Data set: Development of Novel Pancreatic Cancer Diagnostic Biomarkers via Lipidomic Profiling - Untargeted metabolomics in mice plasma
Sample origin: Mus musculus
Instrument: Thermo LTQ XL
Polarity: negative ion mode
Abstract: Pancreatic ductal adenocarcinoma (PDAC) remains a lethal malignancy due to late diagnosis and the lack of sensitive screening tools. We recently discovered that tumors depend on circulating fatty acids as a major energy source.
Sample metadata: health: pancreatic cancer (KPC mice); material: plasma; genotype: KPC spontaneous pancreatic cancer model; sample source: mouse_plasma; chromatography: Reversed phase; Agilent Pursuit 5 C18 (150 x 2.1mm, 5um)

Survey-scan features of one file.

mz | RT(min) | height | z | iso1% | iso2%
113.0 | 4.48 | 5.0e5 | - | - | -
351.3 | 4.48 | 3.2e5 | - | - | -
249.0 | 4.48 | 1.7e5 | - | - | -
347.3 | 4.51 | 7.3e5 | - | - | -
313.3 | 4.51 | 3.2e5 | - | - | -
363.2 | 4.52 | 7.4e6 | 1 | 23 | 4
299.3 | 4.52 | 3.2e5 | - | - | -
279.2 | 4.53 | 1.4e6 | 1 | 20 | -
389.2 | 4.53 | 2.9e5 | - | - | -
326.3 | 4.54 | 6.8e5 | - | - | -
461.3 | 4.54 | 6.4e5 | 1 | 26 | -
282.2 | 4.54 | 3.4e5 | - | - | -
405.3 | 4.54 | 2.4e5 | - | - | -
480.3 | 4.56 | 1.8e6 | 1 | 25 | -
283.3 | 4.56 | 2.2e5 | - | - | -
568.4 | 4.57 | 1.3e6 | 1 | 29 | -
374.2 | 4.57 | 3.2e5 | - | - | -
173.0 | 4.57 | 2.1e5 | - | - | -
389.3 | 4.58 | 3.6e5 | - | - | -
205.0 | 4.59 | 1.7e5 | - | - | -
215.0 | 4.60 | 7.2e4 | - | - | -
169.0 | 4.64 | 9.2e4 | - | - | -
378.3 | 4.66 | 9.9e4 | - | - | -
329.2 | 4.66 | 1.2e5 | - | - | -
461.3 | 4.68 | 3.2e6 | 1 | 29 | 4
326.3 | 4.69 | 2.7e6 | 1 | 20 | -
299.3 | 4.70 | 2.3e5 | - | - | -
363.3 | 4.73 | 1.9e5 | - | - | -
459.3 | 4.75 | 2.2e5 | - | - | -
249.0 | 4.75 | 1.8e5 | - | - | -
377.3 | 4.76 | 9.7e5 | 1 | 24 | -
113.0 | 4.76 | 5.0e5 | - | - | -
475.3 | 4.77 | 1.5e7 | 1 | 29 | 4
340.3 | 4.77 | 1.2e7 | 1 | 22 | 2
296.3 | 4.77 | 6.3e6 | 1 | 19 | -
255.2 | 4.77 | 5.3e5 | - | - | -
431.3 | 4.77 | 3.2e5 | - | - | -
339.2 | 4.77 | 3.2e5 | - | - | -
355.3 | 4.81 | 3.4e5 | - | - | -
374.2 | 4.81 | 2.5e5 | - | - | -
281.2 | 4.84 | 1.0e6 | - | - | -
341.3 | 4.84 | 5.6e5 | - | - | -
365.2 | 4.84 | 5.4e5 | - | - | -
857.5 | 4.84 | 5.3e5 | 1 | 49 | -
465.3 | 4.84 | 5.2e5 | - | - | -
327.3 | 4.84 | 4.5e5 | - | - | -
391.2 | 4.84 | 3.6e5 | - | - | -
833.5 | 4.84 | 2.5e5 | - | - | -
115.3 | 4.84 | 2.4e5 | - | - | -
313.3 | 4.84 | 2.1e5 | - | - | -
355.3 | 4.85 | 5.1e5 | - | - | -
369.3 | 4.85 | 4.5e5 | - | - | -
383.4 | 4.85 | 2.9e5 | - | - | -
404.3 | 4.85 | 2.0e5 | - | - | -
191.0 | 4.87 | 1.4e6 | 1 | 9 | -
113.0 | 4.90 | 1.4e5 | - | - | -
405.3 | 4.92 | 2.4e5 | - | - | -
490.3 | 4.92 | 1.7e5 | - | - | -
375.3 | 4.94 | 4.4e5 | - | - | -
375.3 | 4.98 | 7.6e5 | 1 | 24 | -
309.2 | 4.98 | 2.0e5 | - | - | -
411.3 | 4.99 | 3.4e5 | - | - | -
391.3 | 5.00 | 2.1e7 | 1 | 26 | 5
429.2 | 5.00 | 2.1e5 | - | - | -
377.3 | 5.01 | 1.4e6 | 1 | 23 | -
427.3 | 5.01 | 6.7e5 | - | - | -
379.3 | 5.01 | 4.4e5 | - | - | -
489.3 | 5.02 | 9.1e5 | 1 | 32 | -
354.3 | 5.03 | 7.7e5 | - | - | -
310.3 | 5.03 | 3.5e5 | - | - | -
341.3 | 5.03 | 1.5e5 | - | - | -
402.3 | 5.05 | 2.3e5 | - | - | -
421.3 | 5.06 | 5.5e5 | 1 | 28 | -
417.3 | 5.08 | 1.1e6 | 1 | 24 | -
309.2 | 5.08 | 1.4e5 | - | - | -
873.5 | 5.08 | 1.3e5 | - | - | -
115.3 | 5.08 | 2.1e5 | - | - | -
849.5 | 5.12 | 3.4e5 | 1 | 45 | -
465.3 | 5.14 | 5.8e5 | 1 | 32 | -
115.3 | 5.14 | 3.7e5 | - | - | -
146.0 | 5.14 | 3.1e5 | - | - | -
77.2 | 5.14 | 2.5e5 | - | - | -
93.4 | 5.14 | 2.4e5 | - | - | -
77.2 | 5.14 | 1.9e5 | - | - | -
77.2 | 5.14 | 1.8e5 | - | - | -
106.1 | 5.14 | 1.7e5 | - | - | -
405.3 | 5.14 | 1.5e5 | - | - | -
885.5 | 5.15 | 1.3e6 | 1 | 55 | 18
115.3 | 5.15 | 2.3e5 | - | - | -
115.3 | 5.17 | 3.2e5 | - | - | -
77.2 | 5.17 | 2.4e5 | - | - | -
93.4 | 5.17 | 2.1e5 | - | - | -
489.3 | 5.18 | 3.9e6 | 1 | 31 | 4
354.3 | 5.18 | 3.1e6 | 1 | 24 | -
146.0 | 5.21 | 2.2e5 | - | - | -
861.5 | 5.21 | 1.8e5 | - | - | -
337.3 | 5.22 | 1.9e5 | - | - | -
503.3 | 5.28 | 1.2e7 | 1 | 31 | 4
368.3 | 5.28 | 9.6e6 | 1 | 23 | 3
324.3 | 5.28 | 4.0e6 | 1 | 22 | -
459.3 | 5.28 | 2.0e5 | - | - | -
405.3 | 5.30 | 2.5e5 | - | - | -
402.3 | 5.32 | 4.8e5 | - | - | -
283.3 | 5.32 | 2.0e5 | - | - | -
393.2 | 5.33 | 3.5e5 | - | - | -
367.2 | 5.35 | 1.0e6 | - | - | -
431.3 | 5.35 | 4.0e5 | - | - | -
353.3 | 5.36 | 4.0e5 | - | - | -
369.3 | 5.36 | 3.7e5 | - | - | -
355.3 | 5.36 | 3.7e5 | - | - | -
397.4 | 5.36 | 3.6e5 | - | - | -
411.4 | 5.36 | 2.6e5 | - | - | -
341.3 | 5.36 | 1.8e5 | - | - | -
321.3 | 5.36 | 1.7e5 | - | - | -
381.3 | 5.36 | 1.4e5 | - | - | -
393.3 | 5.37 | 4.1e5 | - | - | -
383.4 | 5.37 | 3.8e5 | - | - | -
901.5 | 5.45 | 3.8e5 | 1 | 64 | -
433.3 | 5.45 | 1.3e5 | - | - | -
877.5 | 5.48 | 4.3e5 | 1 | 55 | -
146.0 | 5.48 | 2.7e5 | - | - | -
77.2 | 5.48 | 2.3e5 | - | - | -
93.4 | 5.48 | 2.1e5 | - | - | -
368.3 | 5.49 | 4.7e5 | - | - | -
455.3 | 5.49 | 1.2e6 | 1 | 28 | -
503.3 | 5.49 | 7.7e5 | 1 | 31 | -
457.3 | 5.49 | 4.5e5 | - | - | -
115.3 | 5.49 | 2.2e5 | - | - | -
459.3 | 5.50 | 1.8e5 | - | - | -
419.3 | 5.51 | 2.1e7 | 1 | 27 | 5
403.3 | 5.51 | 7.5e5 | 1 | 26 | -
337.3 | 5.51 | 3.4e5 | - | - | -
324.3 | 5.51 | 2.2e5 | - | - | -
439.3 | 5.52 | 4.9e5 | - | - | -
370.3 | 5.54 | 1.2e5 | - | - | -
352.3 | 5.55 | 2.0e5 | - | - | -
487.3 | 5.55 | 1.7e5 | - | - | -
386.3 | 5.58 | 1.7e5 | - | - | -
465.3 | 5.59 | 1.0e5 | - | - | -
449.3 | 5.60 | 8.8e5 | 1 | 27 | -
77.2 | 5.61 | 7.0e4 | - | - | -
411.4 | 5.63 | 1.3e5 | - | - | -
445.3 | 5.66 | 5.0e6 | 1 | 27 | 5
481.3 | 5.66 | 3.3e5 | - | - | -
397.4 | 5.66 | 1.2e5 | - | - | -
483.3 | 5.66 | 1.1e5 | - | - | -
383.4 | 5.67 | 1.5e5 | - | - | -
369.3 | 5.67 | 1.2e5 | - | - | -
425.4 | 5.67 | 1.0e5 | - | - | -
433.3 | 5.69 | 5.6e5 | 1 | 27 | -
469.3 | 5.69 | 8.8e4 | - | - | -
686.5 | 5.70 | 1.1e5 | - | - | -
299.3 | 5.74 | 7.9e4 | - | - | -
355.3 | 5.74 | 6.6e4 | - | - | -
285.2 | 5.74 | 6.3e4 | - | - | -
257.2 | 5.74 | 5.8e4 | - | - | -
77.2 | 5.75 | 8.7e4 | - | - | -
93.4 | 5.75 | 7.6e4 | - | - | -
271.2 | 5.76 | 5.5e4 | - | - | -
352.3 | 5.77 | 7.7e5 | 1 | 23 | -
487.3 | 5.77 | 4.4e5 | 1 | 30 | -
338.3 | 5.81 | 1.3e6 | 1 | 23 | -
473.3 | 5.81 | 7.6e5 | 1 | 26 | -
396.3 | 5.82 | 1.1e5 | - | - | -
531.4 | 5.83 | 1.4e5 | - | - | -
77.2 | 5.84 | 6.3e4 | - | - | -
243.2 | 5.85 | 5.4e4 | - | - | -
250.1 | 5.86 | 5.9e4 | - | - | -
327.3 | 5.88 | 4.4e4 | - | - | -
115.3 | 5.90 | 7.1e4 | - | - | -
299.3 | 5.90 | 6.3e4 | - | - | -
313.3 | 5.90 | 4.9e4 | - | - | -
93.4 | 5.90 | 4.4e4 | - | - | -
729.6 | 5.94 | 1.8e5 | - | - | -
398.3 | 5.94 | 1.2e5 | - | - | -
533.3 | 5.94 | 5.6e4 | - | - | -
719.6 | 5.97 | 1.7e5 | 1 | 47 | -
730.6 | 5.97 | 8.6e4 | - | - | -
249.0 | 5.98 | 8.8e4 | - | - | -
113.0 | 5.99 | 2.7e5 | - | - | -
699.6 | 5.99 | 9.3e4 | - | - | -
709.6 | 5.99 | 6.1e4 | - | - | -
181.0 | 6.00 | 5.8e4 | - | - | -
103.0 | 6.00 | 5.0e4 | - | - | -
316.9 | 6.00 | 4.6e4 | - | - | -
501.3 | 6.04 | 1.2e5 | - | - | -
366.3 | 6.05 | 1.4e5 | - | - | -
370.3 | 6.05 | 7.2e4 | - | - | -
415.3 | 6.05 | 5.5e4 | - | - | -
525.3 | 6.07 | 6.0e4 | - | - | -
653.6 | 6.08 | 2.4e5 | 1 | 46 | -
643.6 | 6.08 | 2.3e5 | 1 | 44 | 28
145.9 | 6.10 | 5.8e4 | - | - | -
77.2 | 6.10 | 4.7e4 | - | - | -
465.3 | 6.11 | 4.7e4 | - | - | -
139.0 | 6.12 | 5.2e4 | - | - | -
229.2 | 6.12 | 5.0e4 | - | - | -
447.3 | 6.14 | 1.5e5 | - | - | -
533.3 | 6.14 | 1.4e5 | - | - | -
380.4 | 6.15 | 4.1e5 | 1 | 24 | -
398.3 | 6.15 | 2.8e5 | - | - | -
515.4 | 6.15 | 2.4e5 | 1 | 32 | -
549.3 | 6.19 | 1.2e5 | 1 | 38 | -
370.3 | 6.19 | 8.1e4 | - | - | -
414.3 | 6.20 | 2.1e5 | 1 | 29 | -
745.5 | 6.21 | 6.3e4 | - | - | -
439.4 | 6.24 | 3.3e4 | - | - | -
366.3 | 6.28 | 1.4e5 | - | - | -
501.3 | 6.28 | 1.1e5 | - | - | -
173.1 | 6.30 | 6.5e4 | - | - | -
473.4 | 6.30 | 6.0e4 | - | - | -
271.2 | 6.30 | 5.1e4 | - | - | -
201.1 | 6.30 | 4.7e4 | - | - | -
187.1 | 6.30 | 4.5e4 | - | - | -
327.3 | 6.30 | 4.5e4 | - | - | -
425.4 | 6.30 | 4.0e4 | - | - | -
439.4 | 6.30 | 3.8e4 | - | - | -
157.0 | 6.33 | 4.7e4 | - | - | -
139.0 | 6.33 | 3.8e4 | - | - | -
249.0 | 6.33 | 3.5e4 | - | - | -
341.3 | 6.33 | 3.4e4 | - | - | -
355.3 | 6.33 | 3.1e4 | - | - | -
93.4 | 6.33 | 3.0e4 | - | - | -
313.3 | 6.34 | 4.1e4 | - | - | -
380.4 | 6.44 | 9.8e5 | 1 | 26 | -
515.4 | 6.44 | 5.6e5 | 1 | 35 | -
115.3 | 6.46 | 7.1e4 | - | - | -
145.9 | 6.46 | 6.2e4 | - | - | -
554.5 | 6.46 | 4.6e4 | - | - | -
77.2 | 6.46 | 3.9e4 | - | - | -
744.6 | 6.47 | 4.1e5 | 1 | 48 | 12
600.5 | 6.47 | 1.7e5 | 1 | 36 | -
698.6 | 6.47 | 5.8e4 | - | - | -
93.4 | 6.47 | 4.7e4 | - | - | -
800.5 | 6.50 | 8.2e4 | 1 | 55 | -
173.0 | 6.54 | 2.9e5 | - | - | -
229.1 | 6.54 | 3.1e4 | - | - | -
285.2 | 6.54 | 3.0e4 | - | - | -
173.1 | 6.55 | 4.7e4 | - | - | -
271.2 | 6.55 | 3.0e4 | - | - | -
243.2 | 6.59 | 3.1e4 | - | - | -
826.6 | 6.63 | 7.9e4 | 1 | 47 | -
250.1 | 6.63 | 7.4e4 | - | - | -
487.4 | 6.67 | 2.9e4 | - | - | -
193.0 | 6.68 | 3.7e4 | - | - | -
423.3 | 6.68 | 2.6e4 | - | - | -
160.9 | 6.72 | 4.3e4 | - | - | -
411.4 | 6.72 | 3.2e4 | - | - | -
257.2 | 6.72 | 3.2e4 | - | - | -
299.3 | 6.72 | 3.0e4 | - | - | -
285.2 | 6.72 | 2.9e4 | - | - | -
659.5 | 6.73 | 6.9e4 | - | - | -
115.3 | 6.73 | 4.5e4 | - | - | -
93.4 | 6.73 | 2.9e4 | - | - | -
77.2 | 6.73 | 2.9e4 | - | - | -
747.6 | 6.74 | 1.6e5 | 1 | 45 | -
669.6 | 6.79 | 1.9e4 | - | - | -
851.6 | 6.82 | 2.9e4 | - | - | -
425.4 | 6.85 | 1.8e4 | - | - | -
762.5 | 6.87 | 1.2e5 | 1 | 46 | -
187.0 | 6.87 | 1.1e5 | - | - | -
850.6 | 6.87 | 6.0e4 | - | - | -
513.3 | 6.87 | 2.9e4 | - | - | -
153.0 | 6.87 | 2.3e4 | - | - | -
138.0 | 6.87 | 2.1e4 | - | - | -
175.0 | 6.88 | 8.5e4 | - | - | -
207.0 | 6.88 | 3.5e4 | - | - | -
327.2 | 6.88 | 2.1e4 | - | - | -
115.3 | 6.91 | 2.3e4 | - | - | -
356.3 | 6.92 | 5.0e4 | - | - | -
582.5 | 6.94 | 3.4e5 | 1 | 37 | 7
536.5 | 6.94 | 3.5e4 | - | - | -
661.4 | 6.94 | 2.4e4 | - | - | -
826.6 | 6.95 | 7.4e4 | 1 | 47 | -
738.5 | 7.02 | 5.1e4 | 1 | 42 | -
802.6 | 7.05 | 8.7e4 | - | - | -
111.0 | 7.05 | 5.3e4 | - | - | -
803.6 | 7.10 | 3.7e4 | - | - | -
764.5 | 7.11 | 2.0e4 | - | - | -
714.5 | 7.17 | 8.8e4 | 1 | 46 | -
279.2 | 7.19 | 2.1e4 | - | - | -
103.0 | 7.25 | 1.5e5 | - | - | -
187.0 | 7.25 | 1.3e5 | - | - | -
175.0 | 7.25 | 1.2e5 | - | - | -
828.6 | 7.25 | 5.9e4 | 1 | 52 | -
173.0 | 7.28 | 4.0e5 | - | - | -
584.5 | 7.28 | 1.8e5 | 1 | 39 | -
160.9 | 7.28 | 7.1e4 | - | - | -
111.0 | 7.28 | 4.6e4 | - | - | -
628.5 | 7.29 | 6.8e4 | - | - | -
153.0 | 7.29 | 4.8e4 | - | - | -
740.5 | 7.33 | 1.5e5 | - | - | -
229.2 | 7.33 | 9.4e4 | - | - | -
115.3 | 7.34 | 1.6e5 | - | - | -
257.2 | 7.36 | 1.2e5 | - | - | -
495.3 | 7.39 | 5.6e5 | 1 | 30 | -
113.0 | 7.39 | 4.5e5 | - | - | -
115.3 | 7.39 | 2.1e5 | - | - | -
145.9 | 7.39 | 1.8e5 | - | - | -
299.3 | 7.39 | 1.7e5 | - | - | -
93.4 | 7.39 | 1.4e5 | - | - | -
243.2 | 7.39 | 1.3e5 | - | - | -
423.4 | 7.39 | 1.2e5 | - | - | -
439.4 | 7.39 | 1.2e5 | - | - | -
355.3 | 7.39 | 1.1e5 | - | - | -
383.4 | 7.39 | 1.0e5 | - | - | -
722.5 | 7.39 | 6.5e5 | 1 | 42 | -
469.3 | 7.39 | 6.5e5 | 1 | 29 | -
521.3 | 7.39 | 1.8e5 | - | - | -
313.3 | 7.39 | 1.5e5 | - | - | -
271.2 | 7.39 | 1.4e5 | - | - | -
453.4 | 7.39 | 1.3e5 | - | - | -
341.3 | 7.39 | 1.1e5 | - | - | -
764.5 | 7.39 | 1.1e5 | - | - | -
169.0 | 7.40 | 1.3e5 | - | - | -
369.3 | 7.40 | 9.7e4 | - | - | -
515.4 | 7.41 | 2.3e5 | 1 | 37 | -
285.2 | 7.41 | 1.5e5 | - | - | -
327.3 | 7.41 | 1.3e5 | - | - | -
425.4 | 7.41 | 8.6e4 | - | - | -
748.5 | 7.42 | 1.2e5 | - | - | -
173.0 | 7.47 | 3.4e5 | - | - | -
160.9 | 7.48 | 5.5e4 | - | - | -
812.6 | 7.58 | 2.5e4 | - | - | -
816.6 | 7.60 | 2.9e4 | - | - | -
669.6 | 7.65 | 2.1e4 | - | - | -
778.6 | 7.66 | 5.2e4 | 1 | 51 | -
255.2 | 7.66 | 2.1e4 | - | - | -
804.6 | 7.79 | 8.8e4 | 1 | 52 | -
790.5 | 7.79 | 4.5e4 | - | - | -
138.0 | 7.79 | 2.3e4 | - | - | -
171.0 | 7.79 | 2.0e4 | - | - | -
271.2 | 7.79 | 1.9e4 | - | - | -
187.0 | 7.80 | 1.2e5 | - | - | -
175.0 | 7.80 | 1.1e5 | - | - | -
207.0 | 7.80 | 4.4e4 | - | - | -
138.0 | 7.80 | 2.6e4 | - | - | -
145.0 | 7.80 | 2.3e4 | - | - | -
153.0 | 7.80 | 2.2e4 | - | - | -
610.5 | 7.89 | 2.3e4 | - | - | -
572.4 | 7.92 | 1.8e4 | - | - | -
854.6 | 7.95 | 6.0e4 | 1 | 42 | -
766.5 | 7.96 | 9.9e4 | 1 | 54 | -
303.2 | 7.96 | 1.8e4 | - | - | -
495.3 | 8.01 | 2.0e4 | - | - | -
171.0 | 8.01 | 1.4e4 | - | - | -
103.0 | 8.15 | 2.2e5 | - | - | -
742.5 | 8.15 | 1.3e5 | 1 | 48 | -
239.1 | 8.15 | 2.8e4 | - | - | -
279.2 | 8.15 | 1.8e4 | - | - | -
207.0 | 8.16 | 4.2e4 | - | - | -
830.6 | 8.19 | 9.0e4 | 1 | 50 | -
115.3 | 8.19 | 3.7e4 | - | - | -
160.9 | 8.20 | 4.3e4 | - | - | -
193.0 | 8.22 | 3.6e4 | - | - | -
201.0 | 8.22 | 2.7e4 | - | - | -
656.6 | 8.30 | 6.2e4 | 1 | 47 | -
145.1 | 8.32 | 2.9e4 | - | - | -
138.0 | 8.32 | 2.6e4 | - | - | -
181.0 | 8.33 | 2.6e4 | - | - | -
249.0 | 8.34 | 3.4e4 | - | - | -
159.1 | 8.34 | 2.5e4 | - | - | -
229.1 | 8.38 | 4.3e4 | - | - | -
229.2 | 8.42 | 3.9e4 | - | - | -
299.3 | 8.42 | 3.6e4 | - | - | -
313.3 | 8.42 | 3.1e4 | - | - | -
750.5 | 8.46 | 3.4e4 | - | - | -
175.0 | 8.47 | 4.2e4 | - | - | -
327.3 | 8.47 | 3.0e4 | - | - | -
543.5 | 8.49 | 1.1e5 | 1 | 38 | -
193.0 | 8.49 | 3.0e4 | - | - | -
271.2 | 8.50 | 3.6e4 | - | - | -
115.3 | 8.52 | 4.4e4 | - | - | -
115.3 | 8.56 | 5.0e4 | - | - | -
609.6 | 8.58 | 3.7e4 | - | - | -
139.0 | 8.59 | 3.8e4 | - | - | -
852.7 | 8.60 | 1.0e5 | 1 | 59 | -
77.2 | 8.60 | 4.2e4 | - | - | -
93.4 | 8.60 | 3.9e4 | - | - | -
201.1 | 8.60 | 3.7e4 | - | - | -
173.1 | 8.61 | 7.2e4 | - | - | -
187.1 | 8.61 | 4.4e4 | - | - | -
243.2 | 8.61 | 4.3e4 | - | - | -
257.2 | 8.61 | 4.1e4 | - | - | -
285.2 | 8.61 | 3.8e4 | - | - | -
145.1 | 8.61 | 3.0e4 | - | - | -
181.0 | 8.67 | 5.0e4 | - | - | -
316.9 | 8.69 | 3.0e4 | - | - | -
159.1 | 8.74 | 2.6e4 | - | - | -
249.0 | 8.77 | 6.7e4 | - | - | -
127.0 | 8.77 | 3.0e4 | - | - | -
131.1 | 8.79 | 2.5e4 | - | - | -
806.6 | 8.91 | 3.1e4 | - | - | -
229.2 | 8.91 | 3.1e4 | - | - | -
199.0 | 8.94 | 2.6e4 | - | - | -
159.0 | 8.95 | 2.5e4 | - | - | -
173.0 | 8.96 | 3.2e5 | - | - | -
250.1 | 8.96 | 8.0e4 | - | - | -
832.6 | 8.96 | 6.4e4 | 1 | 57 | -
77.2 | 8.96 | 2.7e4 | - | - | -
